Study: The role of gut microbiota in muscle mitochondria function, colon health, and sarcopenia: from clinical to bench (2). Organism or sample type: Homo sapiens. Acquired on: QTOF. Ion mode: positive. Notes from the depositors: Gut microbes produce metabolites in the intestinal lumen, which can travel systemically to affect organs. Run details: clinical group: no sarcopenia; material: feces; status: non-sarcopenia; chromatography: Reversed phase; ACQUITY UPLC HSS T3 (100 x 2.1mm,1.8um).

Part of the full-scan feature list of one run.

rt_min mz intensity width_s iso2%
5.50 806.485 1.4e3 2 -
5.50 817.490 1.3e3 3 -
5.50 1082.319 1.1e3 3 -
5.50 1080.666 1.1e3 3 -
5.50 656.807 1.0e3 3 -
5.50 648.203 1.0e3 3 -
5.50 821.731 8.5e2 4 -
5.50 656.016 7.7e2 3 -
5.50 657.998 7.7e2 3 -
5.50 657.207 7.4e2 3 -
5.50 656.608 6.7e2 3 -
5.50 820.491 6.5e2 2 -
5.50 820.236 5.7e2 2 -
5.50 1074.954 5.4e2 2 -
5.50 809.232 5.4e2 2 -
5.50 1069.300 5.3e2 2 -
5.50 657.600 5.1e2 3 -
5.50 796.963 4.5e2 2 -
5.50 655.614 4.4e2 2 -
5.50 657.408 4.3e2 3 -
5.50 1071.615 3.9e2 2 -
5.50 1088.310 3.3e2 2 -
5.50 815.009 1.4e3 3 -
5.50 657.007 1.1e3 3 -
5.50 665.812 9.7e2 3 -
5.50 657.798 8.3e2 3 -
5.50 666.804 7.5e2 3 -
5.50 655.815 7.4e2 2 -
5.50 831.496 6.6e2 3 -
5.50 1083.974 6.0e2 2 -
5.50 818.976 5.8e2 2 -
5.50 1085.954 4.9e2 2 -
5.50 807.972 4.8e2 2 -
5.50 1086.289 4.6e2 2 -
5.50 667.004 4.4e2 3 -
5.50 821.482 4.3e2 3 -
5.50 658.989 4.1e2 2 -
5.50 1071.280 4.1e2 2 -
5.50 1087.976 4.1e2 2 -
5.50 665.021 4.0e2 2 -
5.50 658.789 3.9e2 2 -
5.50 1089.626 3.4e2 2 -
5.51 827.256 1.7e3 3 -
5.51 828.744 1.5e3 3 -
5.51 665.612 1.1e3 3 -
5.51 828.496 1.1e3 3 -
5.51 826.016 1.1e3 3 -
5.51 1096.994 9.9e2 3 -
5.51 665.412 9.0e2 3 -
5.51 666.603 8.3e2 3 -
5.51 666.012 7.3e2 3 -
5.51 1095.340 7.1e2 3 -
5.51 1098.649 7.0e2 2 -
5.51 664.620 6.8e2 3 -
5.51 829.984 6.8e2 2 -
5.51 832.738 6.4e2 4 -
5.51 664.821 5.9e2 2 -
5.51 832.490 5.8e2 2 -
5.51 831.242 5.0e2 2 -
5.51 833.979 3.4e2 2 -
5.51 678.604 3.1e2 2 -
5.52 403.143 1.4e3 4 -
5.52 839.503 1.1e3 3 -
5.52 477.119 1.1e3 3 -
5.52 674.417 1.0e3 4 -
5.52 674.618 8.8e2 4 -
5.52 843.745 7.7e2 3 -
5.52 674.217 6.9e2 3 -
5.52 666.405 6.3e2 2 -
5.52 235.098 6.0e2 4 -
5.52 840.993 5.8e2 3 -
5.52 842.245 5.2e2 2 -
5.52 675.809 5.1e2 3 -
5.52 664.419 5.0e2 2 -
5.52 673.226 4.5e2 2 -
5.52 676.202 4.0e2 2 -
5.52 479.118 3.8e2 2 -
5.52 675.020 3.7e2 2 -
5.52 843.495 3.7e2 3 -
5.52 187.064 3.4e2 11 -
5.52 393.147 3.2e2 3 -
5.53 838.262 1.7e3 3 -
5.53 837.022 1.1e3 3 -
5.53 675.409 9.5e2 3 -
5.53 682.231 9.2e2 3 -
5.53 674.817 8.8e2 2 -
5.53 675.608 8.7e2 4 -
5.53 673.426 8.5e2 3 -
5.53 673.626 8.0e2 3 -
5.53 843.994 8.0e2 3 -
5.53 842.503 6.5e2 2 -
5.53 854.751 6.5e2 3 -
5.53 675.208 6.3e2 3 -
5.53 851.997 5.4e2 2 -
5.53 678.804 4.4e2 2 -
5.54 848.279 1.7e3 3 -
5.54 849.269 1.5e3 4 -
5.54 861.765 1.5e3 4 -
5.54 683.222 1.3e3 3 -
5.54 848.028 1.2e3 3 -
